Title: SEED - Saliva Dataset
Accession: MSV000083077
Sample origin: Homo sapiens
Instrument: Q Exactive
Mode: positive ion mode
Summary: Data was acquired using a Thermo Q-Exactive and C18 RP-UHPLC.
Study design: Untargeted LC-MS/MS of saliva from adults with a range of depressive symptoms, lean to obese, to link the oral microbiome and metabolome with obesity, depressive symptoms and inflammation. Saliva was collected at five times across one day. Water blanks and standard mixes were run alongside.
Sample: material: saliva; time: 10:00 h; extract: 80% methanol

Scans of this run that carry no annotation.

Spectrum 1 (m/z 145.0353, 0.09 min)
56.9653 / 4% | 84.9599 / 100% | 85.9632 / 2% | 97.0078 / 5% | 102.9703 / 26% | 120.9810 / 14% | 121.9663 / 6% | 122.0193 / 72%

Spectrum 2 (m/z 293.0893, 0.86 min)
163.0276 / 69% | 177.0437 / 19% | 181.0378 / 16% | 189.0437 / 7% | 203.0594 / 8% | 207.0543 / 19% | 219.0535 / 8% | 221.0697 / 34% |
243.0451 / 7% | 245.0675 / 10% | 247.0852 / 100% | 263.0809 / 7% | 265.0958 / 83% | 293.0920 / 22%

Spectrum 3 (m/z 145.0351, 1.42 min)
56.9653 / 6% | 84.9598 / 100% | 97.0075 / 8% | 102.9702 / 28% | 120.9808 / 16% | 121.9659 / 4% | 122.0192 / 81% | 138.9914 / 2%

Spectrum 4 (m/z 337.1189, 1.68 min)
62.9955 / 6% | 70.0655 / 26% | 79.9238 / 5% | 221.0711 / 8% | 247.0840 / 24% | 261.0034 / 7% | 265.0956 / 10% | 275.0503 / 8% |
291.1113 / 100%

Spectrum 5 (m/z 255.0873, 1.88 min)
84.9598 / 15% | 87.0441 / 53% | 144.0368 / 5% | 166.0452 / 17% | 176.9384 / 6% | 195.0879 / 7% | 204.0621 / 6% | 204.9333 / 5% |
213.9237 / 28% | 231.9339 / 7% | 232.0716 / 100% | 232.9281 / 19% | 241.0768 / 50% | 250.9387 / 7%

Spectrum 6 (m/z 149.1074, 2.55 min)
71.9295 / 1% | 89.9397 / 2% | 97.0076 / 1% | 99.0032 / 4% | 105.0335 / 6% | 105.0700 / 1% | 107.9505 / 3% | 121.0648 / 4% |
122.0192 / 14% | 125.9607 / 4% | 130.9664 / 4% | 132.0037 / 3% | 140.0295 / 1% | 149.1074 / 100%

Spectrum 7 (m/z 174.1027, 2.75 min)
84.9599 / 2% | 87.0443 / 4% | 99.0033 / 13% | 122.0193 / 58% | 126.9551 / 3% | 130.9671 / 3% | 132.0036 / 21% | 134.0119 / 3% |
144.9658 / 3% | 148.9771 / 3% | 150.0143 / 100% | 151.0179 / 9% | 151.9381 / 10% | 174.1026 / 58%

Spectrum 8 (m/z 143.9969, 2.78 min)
56.9653 / 8% | 70.0128 / 3% | 79.0181 / 39% | 84.9598 / 100% | 88.0232 / 26% | 97.0077 / 4% | 102.9703 / 28% | 120.0236 / 8% |
120.9809 / 16% | 121.9661 / 5% | 122.0193 / 42% | 134.0123 / 3% | 138.9913 / 2%

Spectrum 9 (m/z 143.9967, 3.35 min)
56.9653 / 14% | 70.0129 / 8% | 79.0181 / 69% | 81.0145 / 3% | 84.9598 / 100% | 88.0232 / 49% | 97.0077 / 7% | 97.0283 / 4% |
102.9703 / 31% | 120.0237 / 9% | 120.9808 / 18% | 121.9663 / 7% | 122.0193 / 43% | 134.0123 / 4%

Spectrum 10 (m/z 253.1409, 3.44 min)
62.0617 / 4% | 172.1864 / 5% | 177.9555 / 4% | 178.8847 / 6% | 188.1034 / 5% | 197.0671 / 5% | 200.0690 / 5% | 253.1413 / 100%

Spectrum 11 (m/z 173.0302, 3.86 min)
90.9033 / 4% | 95.0854 / 3% | 99.0032 / 11% | 107.9505 / 3% | 122.0193 / 55% | 125.9615 / 6% | 130.9666 / 6% | 132.0037 / 16% |
148.9771 / 15% | 149.9404 / 8% | 150.0143 / 100%

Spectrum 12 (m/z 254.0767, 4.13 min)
122.0191 / 3% | 133.0649 / 69% | 134.0679 / 3% | 194.9283 / 2% | 225.0438 / 4% | 231.0608 / 43% | 232.0823 / 3% | 235.1705 / 2% |
236.0658 / 14% | 250.0917 / 2% | 254.0768 / 100%
